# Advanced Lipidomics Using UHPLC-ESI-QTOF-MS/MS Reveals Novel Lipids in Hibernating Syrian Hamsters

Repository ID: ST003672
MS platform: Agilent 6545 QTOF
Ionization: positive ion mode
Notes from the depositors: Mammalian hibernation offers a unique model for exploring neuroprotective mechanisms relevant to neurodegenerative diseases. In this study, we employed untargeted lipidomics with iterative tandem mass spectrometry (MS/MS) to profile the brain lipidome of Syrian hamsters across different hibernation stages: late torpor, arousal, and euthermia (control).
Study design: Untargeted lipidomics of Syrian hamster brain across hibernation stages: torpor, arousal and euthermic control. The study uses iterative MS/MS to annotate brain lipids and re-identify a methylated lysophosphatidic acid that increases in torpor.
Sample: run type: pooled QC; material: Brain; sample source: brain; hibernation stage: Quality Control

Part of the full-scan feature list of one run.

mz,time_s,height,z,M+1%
830.569,398,2.8e4,1,50
738.506,402,1.3e4,1,49
769.549,403,9.6e3,1,49
728.522,404,9.9e3,1,40
788.522,408,1.2e4,1,44
806.569,412,1.9e4,1,47
577.519,418,1.8e4,1,41
568.541,428,1.0e4,1,42
725.557,433,3.4e4,1,43
931.528,433,2.0e4,1,46
640.587,433,1.4e4,1,41
627.535,434,1.7e5,1,39
887.564,434,5.2e4,1,48
756.554,434,3.1e4,1,45
856.585,434,1.3e4,1,54
945.617,434,1.2e4,1,51
904.590,434,1.2e4,1,55
703.577,435,1.8e6,1,40
909.547,436,9.4e4,1,48
577.519,436,6.4e4,1,38
656.539,436,2.3e4,1,42
598.486,436,1.7e4,1,39
832.584,436,1.4e4,-,-
395.305,436,1.2e4,1,22
881.602,436,9.5e3,-,-
771.515,437,4.6e4,1,39
409.320,437,1.0e4,1,25
443.305,437,1.0e4,1,25
836.546,438,6.3e5,1,52
369.351,438,1.3e4,1,29
706.540,439,8.8e5,1,40
858.527,439,1.7e5,1,45
764.591,440,1.5e5,1,38
762.528,440,5.1e4,1,42
800.636,440,2.1e4,1,44
784.510,440,1.9e4,1,44
782.569,441,1.2e4,1,48
892.617,442,1.2e4,1,54
880.507,443,2.7e4,1,46
894.597,443,1.1e4,1,60
758.625,444,2.0e4,1,49
882.600,444,1.6e4,1,55
700.572,444,1.1e4,1,45
902.489,444,1.1e4,1,54
536.504,445,3.0e4,1,36
518.493,445,1.6e4,1,36
594.557,446,7.5e4,1,34
722.554,446,1.0e4,1,49
806.572,447,3.6e6,1,47
1612.129,447,9.0e3,1,102
864.625,448,1.2e6,1,54
828.552,448,1.8e5,1,46
844.524,448,9.4e3,1,54
729.592,453,2.8e5,1,40
751.572,453,2.5e4,1,43
732.556,455,2.3e6,1,43
790.609,455,8.9e5,1,45
754.536,455,1.3e5,1,41
788.544,456,7.9e4,1,40
810.525,456,1.9e4,1,43
890.640,459,2.6e5,1,51
854.567,459,4.7e4,1,51
840.554,459,3.0e4,1,51
862.537,459,9.0e3,1,51
832.587,460,7.5e5,1,54
764.525,460,7.0e5,1,46
786.505,461,1.4e5,1,41
822.576,461,7.7e4,1,47
808.486,461,2.3e4,1,43
1528.036,461,9.2e3,1,111
785.642,465,9.0e3,-,-
782.572,467,4.6e6,1,46
840.625,467,1.4e6,1,49
804.553,467,3.0e5,1,45
1564.130,467,2.0e4,1,102
820.525,467,1.6e4,1,50
690.506,467,1.1e4,1,41
790.540,472,2.4e5,1,43
812.535,472,4.2e4,1,46
705.590,472,1.9e4,1,45
848.591,472,1.9e4,1,52
834.515,473,1.2e4,1,49
821.580,475,2.2e4,1,56
445.368,477,1.0e4,1,26
808.587,480,8.9e5,1,48
866.640,480,3.2e5,1,48
830.567,480,7.3e4,1,44
758.572,481,1.7e6,1,44
816.625,481,6.0e5,1,45
740.524,481,4.3e5,1,41
780.552,481,1.4e5,1,39
762.506,481,6.7e4,1,41
798.575,481,3.2e4,1,45
716.523,481,2.5e4,1,45
784.487,481,1.7e4,1,44
706.538,481,1.7e4,1,44
747.565,482,1.0e5,1,42
717.591,484,2.2e4,1,41
820.585,484,9.4e3,-,-
720.554,491,9.1e4,1,43
881.564,491,9.0e3,1,60
778.607,492,2.8e4,1,45
773.580,493,3.0e4,1,54
766.540,494,3.3e5,1,43
788.524,494,5.4e4,1,44
842.638,494,4.4e4,1,47
824.591,494,3.1e4,1,50
784.586,495,1.5e5,1,42
810.504,495,2.0e4,1,42
790.575,495,1.1e4,1,55
806.567,495,1.0e4,1,49
797.581,496,5.5e4,1,45
761.581,500,2.0e4,1,48
820.585,500,1.2e4,1,58
111.092,503,1.4e4,1,9
102.128,504,2.4e4,-,-
796.585,507,1.0e4,-,-
746.570,509,1.4e5,1,38
742.538,509,2.3e4,1,43
804.623,511,5.5e4,1,46
748.529,513,4.7e5,1,40
770.510,513,9.2e4,1,43
806.580,513,9.1e4,1,43
784.586,514,1.7e5,1,42
808.586,514,1.3e5,1,42
842.639,514,7.9e4,1,48
866.638,514,5.4e4,1,49
787.600,514,2.7e4,1,44
792.491,514,2.5e4,1,46
429.373,515,1.7e4,-,-
792.589,515,1.4e4,1,53
395.305,515,9.3e3,1,22
778.538,516,1.1e4,1,55
811.598,518,1.5e4,1,45
605.550,519,1.3e4,1,38
772.585,524,1.6e4,1,53
796.585,525,2.7e4,1,46
718.574,525,2.2e4,1,42
125.107,525,1.9e4,-,-
139.123,525,9.9e3,-,-
774.545,526,2.6e5,1,42
796.525,526,4.6e4,1,44
818.507,526,1.6e4,1,49
854.638,526,1.1e4,1,53
832.596,527,4.4e4,1,48
766.581,528,2.6e5,1,41
802.653,528,1.7e5,1,44
744.598,528,5.5e4,1,45
726.588,528,3.8e4,1,47
766.539,531,2.9e4,1,46
750.543,534,3.9e4,1,46
429.373,535,1.4e4,-,-
668.619,536,1.6e4,1,48
596.574,538,5.0e5,1,36
560.501,538,4.7e4,1,35
538.519,538,4.6e4,1,33
520.509,538,2.8e4,1,39
724.529,539,2.7e5,1,41
746.510,539,4.4e4,1,46
768.491,539,1.6e4,1,43
782.580,541,3.8e4,1,44
700.527,541,1.5e4,1,40
754.539,541,1.1e4,1,46
768.590,542,4.8e4,1,52
826.643,542,1.0e4,1,55
753.590,544,5.1e5,1,40
789.659,544,4.4e4,1,43
835.594,544,1.6e4,1,44
842.638,544,1.4e4,1,56
731.609,545,4.7e6,1,44
776.559,545,1.1e4,-,-
784.585,546,3.5e4,1,44
1462.204,546,1.5e4,1,94
755.070,547,1.3e4,1,45
1465.170,548,8.2e4,1,94
1487.148,548,2.1e4,1,96
838.555,549,2.2e4,1,46
840.574,549,2.1e4,1,45
734.574,551,9.1e6,1,56
1468.135,551,4.2e5,1,89
1490.115,551,4.3e4,1,93
792.625,552,2.2e6,1,43
757.054,552,2.1e4,-,-
756.553,553,4.9e5,1,41
1484.106,553,4.1e4,1,93
1506.086,553,1.2e4,1,94
750.545,555,3.8e5,1,44
810.602,555,2.2e5,1,44
772.526,555,9.0e4,1,44
868.654,556,4.4e4,1,54
808.596,556,2.1e4,1,45
794.507,556,1.1e4,1,49
832.582,556,9.1e3,1,55
812.541,559,1.5e4,1,48
752.593,559,9.5e3,-,-
892.655,560,1.8e5,1,50
790.560,560,6.7e4,1,43
786.657,560,4.8e4,1,49
834.603,561,1.0e6,1,54
1494.148,561,6.2e4,1,92
